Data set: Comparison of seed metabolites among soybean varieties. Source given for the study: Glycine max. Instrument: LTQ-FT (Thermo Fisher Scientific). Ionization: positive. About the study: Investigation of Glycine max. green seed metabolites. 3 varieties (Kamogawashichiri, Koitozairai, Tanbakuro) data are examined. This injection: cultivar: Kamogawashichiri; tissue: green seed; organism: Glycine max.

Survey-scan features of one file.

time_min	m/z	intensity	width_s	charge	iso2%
33.37	1101.538	1.9e3	12	-	-
33.37	715.591	1.3e3	35	-	-
33.41	772.947	6.9e3	39	-	-
33.41	1155.473	5.7e3	12	-	-
33.41	1155.651	5.6e3	12	1	-
33.41	907.507	5.1e3	15	1	-
33.41	1009.503	3.6e3	10	-	-
33.41	1155.428	3.6e3	14	-	-
33.41	980.755	3.1e3	43	-	-
33.41	715.521	2.9e3	31	-	-
33.41	376.019	2.6e3	39	-	-
33.41	784.824	2.5e3	19	-	-
33.41	1156.382	2.2e3	10	-	-
33.41	966.724	2.2e3	22	-	-
33.41	609.242	2.1e3	12	-	-
33.45	1172.587	4.6e3	10	-	-
33.45	824.977	4.4e3	38	-	-
33.45	761.449	3.7e3	12	-	-
33.45	1307.916	2.6e3	22	-	-
33.45	304.635	1.7e3	26	-	-
33.45	810.390	1.4e3	50	-	-
33.49	784.512	6.0e3	38	-	-
33.49	980.475	6.0e3	19	2	-
33.49	1030.468	4.8e3	33	-	-
33.49	540.613	3.0e3	35	-	-
33.49	784.668	2.3e3	41	-	-
33.49	981.129	2.3e3	17	-	-
33.49	714.533	2.2e3	47	-	-
33.49	235.173	2.0e3	45	-	-
33.49	785.398	2.0e3	36	-	-
33.49	773.309	2.0e3	33	-	-
33.49	715.485	1.9e3	10	-	-
33.49	392.266	1.7e3	36	-	-
33.49	784.850	1.3e3	35	-	-
33.53	1123.678	3.6e3	17	-	-
33.53	378.038	3.0e3	33	-	-
33.53	981.227	2.9e3	33	-	-
33.53	609.307	2.4e3	33	-	-
33.53	609.267	2.4e3	45	-	-
33.53	773.329	2.3e3	22	-	-
33.53	773.574	2.2e3	19	-	-
33.53	490.454	1.7e3	24	-	-
33.53	966.152	1.5e3	14	-	-
33.57	773.950	8.3e3	21	-	-
33.57	795.453	7.5e3	9	-	-
33.57	784.576	6.1e3	41	3	-
33.57	784.535	5.8e3	38	-	-
33.57	824.576	5.5e3	29	-	-
33.57	784.796	5.2e3	36	-	-
33.57	785.378	3.2e3	39	-	-
33.57	1306.918	2.7e3	31	3	-
33.57	981.508	2.0e3	14	-	-
33.57	981.381	1.7e3	32	-	-
33.61	784.596	6.2e3	38	-	-
33.61	1069.484	5.5e3	12	-	-
33.61	980.410	5.0e3	29	2	-
33.61	981.941	4.4e3	19	-	-
33.61	714.518	3.9e3	41	-	-
33.61	825.177	3.9e3	29	-	-
33.61	784.724	3.7e3	19	2	-
33.61	236.184	3.1e3	34	-	-
33.61	784.616	2.9e3	36	-	-
33.61	966.499	2.5e3	14	-	-
33.61	773.175	2.2e3	36	-	-
33.61	392.271	2.2e3	31	-	-
33.61	980.157	1.8e3	21	-	-
33.61	392.377	1.3e3	22	-	-
33.65	1087.571	6.6e3	10	-	-
33.65	773.362	4.6e3	14	-	-
33.65	376.044	2.7e3	30	-	-
33.65	1118.776	2.4e3	20	-	-
33.65	392.277	1.9e3	14	-	-
33.69	266.232	7.3e3	10	-	-
33.69	992.261	4.1e3	12	-	-
33.69	1200.568	2.9e3	26	-	-
33.69	519.778	2.7e3	18	-	-
33.73	677.374	8.1e3	13	-	-
33.73	1039.981	6.5e3	21	1	-
33.73	1039.907	6.3e3	21	2	-
33.73	1056.574	4.7e3	28	-	-
33.73	1040.317	2.7e3	21	3	-
33.73	1188.967	2.6e3	23	-	-
33.73	404.198	1.2e3	13	-	-
33.78	249.206	7.9e3	15	-	-
33.78	743.437	6.8e3	21	-	-
33.78	1041.579	4.7e3	21	-	-
33.78	1188.766	4.5e3	18	-	-
33.78	1039.341	4.1e3	21	3	-
33.78	1039.316	3.7e3	13	3	-
33.78	519.731	2.8e3	16	-	-
33.78	1241.075	2.8e3	28	-	-
33.78	1039.844	2.8e3	18	2	-
33.78	893.465	2.7e3	18	-	-
33.78	1040.714	2.6e3	13	-	-
33.78	893.437	2.3e3	18	-	-
33.78	519.723	2.3e3	18	-	-
33.78	1040.745	1.7e3	16	3	-
33.82	519.757	7.8e3	21	2	-
33.82	1039.944	6.3e3	21	2	-
33.82	1042.557	5.5e3	21	-	-
33.82	1039.375	4.8e3	21	1	-
33.82	519.766	3.8e3	18	2	-
33.82	520.008	2.4e3	18	-	-
33.82	1039.246	2.2e3	18	-	-
33.82	1039.213	1.7e3	10	2	-
33.86	761.449	7.5e3	18	1	-
33.86	1046.556	3.6e3	13	2	-
33.86	1040.678	3.2e3	16	-	-
33.86	376.018	2.0e3	28	-	-
33.86	761.474	1.5e3	10	-	-
33.86	743.366	1.1e3	13	-	-
33.91	1200.371	5.2e3	16	-	-
33.91	992.464	5.2e3	18	-	-
33.91	1189.166	4.8e3	13	-	-
33.91	981.257	4.3e3	47	-	-
33.91	1240.828	3.5e3	28	-	-
33.91	1040.142	2.9e3	16	2	-
33.91	1040.948	2.1e3	18	2	-
33.95	992.862	6.9e3	10	-	-
33.95	1240.324	5.4e3	15	-	-
33.95	992.662	5.3e3	20	-	-
33.95	1240.072	3.2e3	13	2	-
33.95	1200.765	2.9e3	18	-	-
33.95	540.947	2.7e3	18	-	-
33.95	381.036	2.5e3	71	-	-
33.95	966.156	1.9e3	17	-	-
33.95	304.640	1.5e3	27	-	-
33.99	784.817	3.0e3	24	-	-
33.99	784.451	2.0e3	39	-	-
34.04	1306.916	6.2e3	9	1	-
34.04	824.776	5.3e3	22	-	-
34.04	1087.569	5.2e3	10	-	-
34.04	1039.601	4.9e3	7	-	-
34.04	824.576	4.9e3	16	-	-
34.04	1226.070	4.0e3	21	2	-
34.04	784.468	3.6e3	43	-	-
34.04	981.059	3.2e3	46	-	-
34.04	980.159	2.8e3	45	-	-
34.04	392.371	2.8e3	53	-	-
34.04	811.919	2.7e3	19	-	-
34.04	773.088	2.0e3	21	-	-
34.04	376.048	2.0e3	136	-	-
34.08	784.574	6.8e3	38	1	-
34.08	993.061	3.9e3	10	-	-
34.08	1288.913	3.8e3	30	-	-
34.08	392.266	3.5e3	50	-	-
34.08	773.324	3.2e3	51	-	-
34.08	714.587	3.0e3	41	-	-
34.08	980.846	3.0e3	41	-	-
34.08	785.038	1.8e3	23	2	-
34.11	980.659	6.4e3	45	-	-
34.11	980.376	4.3e3	48	-	-
34.11	980.755	4.2e3	86	-	-
34.11	785.331	3.4e3	25	-	-
34.11	235.177	3.3e3	26	-	-
34.11	714.573	3.1e3	43	-	-
34.11	785.018	2.8e3	30	-	-
34.11	773.267	2.6e3	43	2	-
34.11	784.416	2.5e3	25	-	-
34.11	967.001	2.1e3	38	-	-
34.11	784.839	1.9e3	38	-	-
34.11	609.229	1.3e3	29	-	-
34.15	980.408	6.1e3	45	-	-
34.15	1069.560	5.4e3	16	-	-
34.15	773.711	3.4e3	25	-	-
34.15	392.271	3.1e3	45	-	-
34.15	981.098	2.3e3	9	-	-
34.15	980.784	2.1e3	23	-	-
34.15	773.974	1.8e3	45	-	-
34.19	784.534	7.3e3	48	-	-
34.19	784.512	7.3e3	45	1	-
34.19	784.997	6.9e3	45	-	-
34.19	785.177	5.8e3	42	-	-
34.19	980.474	5.8e3	38	2	-
34.19	785.378	4.2e3	38	-	-
34.19	773.193	3.8e3	43	-	-
34.19	966.119	3.7e3	48	-	-
34.19	773.509	3.6e3	23	-	-
34.19	773.393	3.4e3	40	-	-
34.19	269.813	3.1e3	20	-	-
34.19	966.144	1.4e3	16	-	-
34.23	784.796	7.9e3	45	-	-
34.23	784.976	7.8e3	45	-	-
34.23	1307.254	7.3e3	18	1	-
34.23	980.628	6.3e3	42	-	-
34.23	784.311	4.5e3	39	-	-
34.23	773.593	3.9e3	41	-	-
34.23	773.109	3.5e3	41	-	-
34.23	784.396	3.3e3	48	2	-
34.23	359.750	3.3e3	23	-	-
34.23	715.522	3.2e3	33	-	-
34.23	980.224	2.9e3	43	-	-
34.23	215.849	2.9e3	18	-	-
34.23	785.090	2.7e3	48	-	-
34.23	715.486	2.6e3	29	-	-
34.23	980.254	2.5e3	43	3	-
34.23	980.311	2.3e3	40	-	-
34.23	966.340	2.1e3	18	-	-
34.23	1157.555	2.1e3	23	-	-
34.23	1119.780	1.7e3	13	-	-
34.23	483.337	1.6e3	22	-	-
34.26	785.113	5.4e3	46	-	-
34.26	981.158	5.2e3	39	-	-
34.26	1307.587	4.8e3	52	-	-
34.26	784.690	4.1e3	42	2	-
34.26	784.869	3.6e3	41	3	-
34.26	981.130	3.3e3	38	-	-
34.26	392.466	2.8e3	62	-	-
34.26	708.469	2.8e3	29	-	-
34.26	235.173	2.2e3	68	-	-
34.26	773.413	2.1e3	40	-	-
34.26	981.380	2.1e3	42	-	-
34.26	810.325	1.4e3	23	-	-
34.30	824.976	4.6e3	37	-	-
34.30	981.227	4.1e3	40	-	-
34.30	981.113	3.0e3	34	-	-
34.30	784.616	2.7e3	79	-	-
34.30	773.690	1.7e3	14	-	-
34.33	784.913	7.2e3	45	-	-
34.33	1139.654	5.9e3	43	-	-
34.33	359.747	3.7e3	30	-	-
34.33	359.753	3.3e3	30	-	-
34.33	1204.310	2.9e3	9	-	-
34.33	1306.584	2.7e3	22	-	-
34.33	784.635	2.4e3	54	-	-
34.33	784.653	2.2e3	38	-	-
34.33	715.592	1.6e3	18	-	-
34.37	625.276	6.1e3	484	-	-
34.37	784.597	6.0e3	45	3	-
34.37	893.521	5.8e3	22	-	-
34.37	980.909	5.5e3	41	-	-
34.37	743.440	4.8e3	12	-	-
34.37	774.351	3.8e3	23	-	-
34.37	785.218	2.9e3	30	-	-
34.37	980.812	2.8e3	38	-	-
34.37	966.154	2.7e3	28	3	-
34.37	709.481	2.5e3	16	-	-
34.37	980.342	2.5e3	36	-	-
34.37	785.597	2.4e3	46	-	-
34.37	715.575	2.1e3	54	-	-
34.37	773.288	2.1e3	36	-	-
34.37	967.124	1.9e3	23	-	-
34.37	1102.627	1.8e3	16	-	-
34.41	910.518	4.7e3	12	-	-
34.41	540.613	4.4e3	25	-	-
34.41	773.575	4.3e3	43	-	-
34.41	980.505	4.3e3	36	2	-
34.41	269.811	3.8e3	25	-	-
34.41	215.850	3.4e3	30	-	-
34.41	269.814	3.1e3	30	-	-
34.41	966.973	3.0e3	38	-	-
34.41	376.024	2.8e3	112	-	-
34.41	1141.659	2.6e3	24	-	-
34.41	773.488	2.5e3	118	-	-
34.41	966.051	1.9e3	29	-	-
34.41	965.971	1.7e3	24	-	-
34.45	825.176	4.6e3	20	-	-
34.45	773.174	4.3e3	35	-	-
34.45	784.334	3.5e3	45	3	-
34.45	392.367	3.2e3	44	-	-
34.45	784.818	3.0e3	24	2	-
34.45	773.911	2.8e3	24	-	-
34.45	967.021	2.5e3	14	2	-
34.45	784.854	1.8e3	34	-	-
34.49	1030.971	5.3e3	27	-	-
34.49	980.878	4.4e3	45	-	-
34.49	966.222	4.4e3	36	2	-
34.49	966.249	3.5e3	38	2	-
34.49	810.372	3.0e3	95	-	-
34.49	609.307	2.8e3	68	-	-
34.49	966.403	2.5e3	42	2	-
34.49	785.333	2.4e3	33	-	-
34.53	609.256	4.4e3	52	-	-
34.53	773.373	4.1e3	48	-	-
34.53	966.372	3.4e3	38	2	-
34.53	714.532	3.1e3	43	-	-
34.53	1287.912	2.9e3	34	3	-
34.53	1494.505	2.8e3	25	-	-
34.53	810.443	2.7e3	10	-	-
34.53	1132.743	2.5e3	20	-	-
34.53	1119.695	2.1e3	33	-	-
34.53	1118.825	1.8e3	17	-	-
34.53	490.455	1.5e3	18	-	-
34.53	785.442	1.4e3	27	-	-
34.53	490.463	1.3e3	16	-	-
34.56	1030.718	5.7e3	45	-	-
34.56	966.470	4.3e3	24	-	-
34.56	784.489	3.5e3	45	-	-
34.56	981.408	2.5e3	57	-	-
34.56	981.507	2.3e3	36	-	-
34.56	1102.760	2.2e3	25	-	-
34.56	773.793	2.1e3	29	-	-
34.60	540.946	3.3e3	13	-	-
34.60	785.397	3.0e3	51	-	-
34.60	980.123	2.7e3	40	-	-
34.60	1118.641	2.7e3	60	-	-
34.60	1119.754	2.3e3	20	-	-
34.60	772.969	2.2e3	16	2	-
34.60	773.522	2.0e3	30	-	-
34.60	376.048	1.7e3	42	-	-
34.63	1211.565	7.5e3	21	-	-
34.63	967.435	6.1e3	29	-	-
34.63	969.251	4.4e3	11	-	-
34.63	1119.778	1.4e3	14	-	-
34.66	1211.314	8.0e3	21	2	-
34.70	1154.151	5.5e3	15	-	-
34.70	1153.950	4.6e3	13	-	-
34.70	1142.747	4.5e3	15	-	-
34.70	307.822	4.2e3	13	3	-
34.70	1154.353	4.2e3	9	-	-
34.70	378.025	3.9e3	31	-	-
34.70	924.334	2.9e3	17	3	-
34.70	969.051	2.6e3	15	-	-
34.70	461.803	1.8e3	9	-	-
34.73	461.716	6.2e3	13	2	-
34.73	461.760	5.1e3	13	2	-
34.73	461.724	4.8e3	13	2	-
34.73	461.709	4.8e3	13	-	-
34.73	308.169	4.2e3	9	-	-
34.73	924.647	4.2e3	11	-	-
34.73	461.775	4.0e3	11	-	-
34.73	378.015	2.3e3	16	-	-
34.73	924.773	1.8e3	13	-	-
34.73	380.022	1.7e3	37	-	-
34.76	1384.750	8.2e3	11	2	-
34.76	307.838	7.1e3	13	3	-
34.76	307.825	5.8e3	11	3	-
34.76	1197.059	3.6e3	9	-	-
34.76	307.831	3.4e3	11	-	-
34.76	462.754	2.6e3	13	-	-
34.76	307.842	2.1e3	7	-	-
34.76	923.803	2.1e3	16	2	-
34.76	307.840	2.0e3	13	-	-
34.76	923.169	1.5e3	7	-	-
34.79	1211.063	6.0e3	26	1	-
34.79	785.955	5.4e3	23	-	-
34.79	1142.346	4.7e3	17	-	-
34.79	307.829	1.8e3	13	-	-
34.82	925.365	1.7e3	11	-	-
34.85	1009.434	4.2e3	8	-	-
34.85	378.038	3.8e3	27	-	-
34.85	810.874	2.6e3	74	-	-
34.85	377.041	2.5e3	40	-	-
34.85	392.472	2.4e3	63	-	-
34.85	381.036	1.8e3	15	-	-
34.85	980.533	1.8e3	26	-	-
34.85	490.330	1.4e3	12	-	-
34.89	1009.467	2.5e3	8	-	-
34.89	773.266	2.5e3	61	-	-
34.89	1102.644	2.4e3	25	-	-
34.89	980.253	2.0e3	27	-	-
34.89	966.592	1.8e3	36	-	-
34.92	773.509	4.3e3	36	-	-
34.92	967.685	4.0e3	34	-	-
34.92	785.090	2.7e3	38	-	-
34.92	980.123	2.1e3	38	-	-
34.92	981.409	1.8e3	14	-	-
34.92	1101.575	1.7e3	60	-	-
34.92	376.054	1.1e3	16	-	-
34.96	784.511	5.8e3	38	-	-
34.96	1039.547	5.5e3	13	-	-
34.96	980.628	5.2e3	27	-	-
34.96	784.933	4.4e3	24	-	-
34.96	966.122	2.7e3	36	-	-
34.96	773.288	2.7e3	88	-	-
34.96	966.998	2.3e3	25	-	-
34.96	483.093	1.7e3	13	-	-
34.99	785.378	2.9e3	43	-	-
34.99	980.343	1.5e3	57	-	-
35.03	595.288	4.8e3	11	-	-
35.03	785.196	4.8e3	32	-	-
35.03	966.874	3.7e3	16	-	-
35.03	1118.773	2.9e3	13	1	-
35.03	235.176	2.8e3	39	-	-
35.03	981.257	2.5e3	68	-	-
35.03	785.017	2.1e3	37	2	-
35.03	772.885	1.8e3	51	-	-
35.03	392.377	1.4e3	23	-	-
35.07	966.623	3.6e3	30	-	-
35.07	773.794	3.4e3	54	-	-
35.07	966.249	3.1e3	34	-	-
35.07	376.032	2.8e3	141	-	-
35.07	1101.750	2.7e3	72	-	-
35.07	772.907	2.0e3	34	2	-
35.07	981.409	2.0e3	26	-	-
35.07	610.260	1.6e3	36	-	-
35.07	1119.815	1.4e3	16	-	-
35.07	490.220	1.4e3	40	-	-
35.11	784.735	6.9e3	36	-	-
35.11	971.523	5.3e3	10	-	-
35.11	1030.468	4.7e3	29	-	-
35.11	269.812	4.1e3	34	-	-
35.11	773.308	3.5e3	42	-	-
35.11	269.816	3.4e3	23	-	-
35.11	392.372	2.7e3	32	-	-
35.11	981.130	2.6e3	31	-	-
35.11	376.048	2.2e3	77	-	-
35.11	965.996	1.8e3	24	-	-
35.11	357.268	1.8e3	25	-	-
35.11	609.242	1.4e3	19	-	-
